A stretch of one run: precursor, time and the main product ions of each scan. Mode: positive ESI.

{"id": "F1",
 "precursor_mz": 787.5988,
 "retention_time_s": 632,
 "mzs": [187.0371, 188.0397, 206.8964, 218.9234, 355.0720, 623.5525, 624.5595, 785.5859, 787.6017],
 "intensities": [999, 95, 29, 45, 59, 130, 57, 30, 572]}

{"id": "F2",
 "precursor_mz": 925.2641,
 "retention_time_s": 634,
 "mzs": [223.0630, 281.0522, 297.0820, 299.0612, 341.0197, 355.0697, 356.0709, 357.0679, 359.0298, 371.0999, 372.1004, 429.0887, 430.0884, 445.1212],
 "intensities": [160, 169, 118, 116, 222, 999, 309, 182, 150, 447, 143, 375, 167, 102]}

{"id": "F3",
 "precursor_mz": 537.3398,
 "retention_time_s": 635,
 "mzs": [90.9654, 128.9546, 256.2643, 282.2791, 283.2793, 299.3066, 363.7892, 499.2721, 537.3412],
 "intensities": [24, 27, 28, 166, 29, 34, 24, 33, 999]}

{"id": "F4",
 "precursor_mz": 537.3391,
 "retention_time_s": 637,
 "mzs": [128.9537, 216.9209, 282.2803, 283.2859, 299.3069, 363.7903, 381.7965, 500.2720, 537.3402],
 "intensities": [22, 31, 167, 40, 33, 21, 28, 21, 999]}

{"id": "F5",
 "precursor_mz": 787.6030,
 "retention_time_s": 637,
 "mzs": [187.0361, 188.0402, 208.8936, 226.9530, 285.0093, 355.0705, 623.5539, 624.5540, 625.5677, 787.5969],
 "intensities": [999, 78, 30, 29, 28, 29, 82, 59, 35, 375]}

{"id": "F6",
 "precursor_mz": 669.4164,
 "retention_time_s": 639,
 "mzs": [158.9692, 226.9508, 270.9796, 669.4196],
 "intensities": [58, 138, 50, 999]}

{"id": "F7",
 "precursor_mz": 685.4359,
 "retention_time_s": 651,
 "mzs": [685.4359],
 "intensities": [999]}

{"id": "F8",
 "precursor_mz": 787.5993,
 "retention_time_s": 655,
 "mzs": [124.0860, 158.9626, 187.0055, 187.0366, 188.0387, 216.9224, 218.9211, 226.9515, 623.5519, 624.5602, 784.2020, 787.5961],
 "intensities": [108, 64, 39, 999, 86, 74, 53, 72, 103, 51, 40, 474]}

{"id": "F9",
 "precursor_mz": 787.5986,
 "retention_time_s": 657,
 "mzs": [124.0869, 158.9684, 187.0363, 188.0412, 216.9254, 218.9179, 226.9577, 623.5588, 624.5545, 787.5993],
 "intensities": [55, 30, 999, 80, 35, 36, 33, 124, 50, 465]}

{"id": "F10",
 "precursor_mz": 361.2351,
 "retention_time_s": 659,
 "mzs": [90.9762, 249.1099, 361.2361],
 "intensities": [48, 38, 999]}

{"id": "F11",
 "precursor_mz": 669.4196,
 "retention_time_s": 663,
 "mzs": [158.9637, 226.9503, 667.5421, 669.4170],
 "intensities": [121, 122, 42, 999]}

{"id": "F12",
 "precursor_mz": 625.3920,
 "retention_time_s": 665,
 "mzs": [90.9767, 216.9205, 331.9571, 393.9708, 413.9772, 455.9906, 475.9963, 477.9887, 540.0045, 541.0104, 558.0121, 622.0286, 623.0321, 625.3920],
 "intensities": [15, 16, 22, 34, 17, 28, 46, 36, 164, 27, 29, 999, 230, 278]}

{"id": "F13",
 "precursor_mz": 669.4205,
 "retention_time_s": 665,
 "mzs": [158.9636, 216.9224, 226.9523, 369.3564, 666.6108, 669.4214],
 "intensities": [125, 51, 122, 45, 47, 999]}

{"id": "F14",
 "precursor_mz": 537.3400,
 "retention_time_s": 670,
 "mzs": [90.9770, 158.9637, 281.2953, 282.2780, 283.2848, 299.3077, 537.3416],
 "intensities": [31, 22, 30, 113, 30, 22, 999]}

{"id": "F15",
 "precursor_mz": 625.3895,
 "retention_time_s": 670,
 "mzs": [158.9642, 267.9414, 393.9770, 413.9769, 455.9892, 475.9910, 477.9852, 540.0064, 541.0113, 558.0195, 559.0186, 622.0283, 623.0322, 625.3934],
 "intensities": [20, 14, 28, 29, 22, 21, 56, 125, 32, 33, 18, 999, 271, 274]}

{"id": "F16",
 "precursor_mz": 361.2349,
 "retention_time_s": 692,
 "mzs": [90.9770, 361.2368],
 "intensities": [55, 999]}

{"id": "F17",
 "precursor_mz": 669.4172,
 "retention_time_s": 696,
 "mzs": [90.9770, 158.9600, 216.9196, 226.9500, 669.4175],
 "intensities": [62, 42, 55, 152, 999]}

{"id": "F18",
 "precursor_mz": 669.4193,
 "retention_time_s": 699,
 "mzs": [90.9738, 158.9638, 226.9529, 669.4210],
 "intensities": [52, 76, 279, 999]}

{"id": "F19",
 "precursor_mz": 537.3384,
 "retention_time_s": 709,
 "mzs": [132.9874, 158.9655, 282.2791, 283.2844, 499.2743, 537.3407],
 "intensities": [33, 31, 220, 23, 26, 999]}

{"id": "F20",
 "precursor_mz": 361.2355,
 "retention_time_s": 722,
 "mzs": [158.9644, 249.1079, 361.2332],
 "intensities": [52, 62, 999]}

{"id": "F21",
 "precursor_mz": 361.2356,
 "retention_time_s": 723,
 "mzs": [90.9766, 361.2361],
 "intensities": [152, 999]}

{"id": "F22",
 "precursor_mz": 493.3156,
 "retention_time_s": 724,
 "mzs": [90.9765, 127.0362, 155.0688, 158.9658, 184.8886, 318.7936, 493.3132],
 "intensities": [81, 48, 43, 58, 89, 67, 999]}

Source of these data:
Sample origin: Homo sapiens
Instrument: maXis
Preparation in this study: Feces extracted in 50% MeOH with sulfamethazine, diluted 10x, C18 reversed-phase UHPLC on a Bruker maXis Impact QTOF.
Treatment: with buffer
Clinical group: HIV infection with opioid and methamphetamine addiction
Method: C18 RP-UHPLC, Bruker maXis Impact
Extract: 50% methanol
Material: feces
Study: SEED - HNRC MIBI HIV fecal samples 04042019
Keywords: CMI, SEED, HIV, fecal, Human
MassIVE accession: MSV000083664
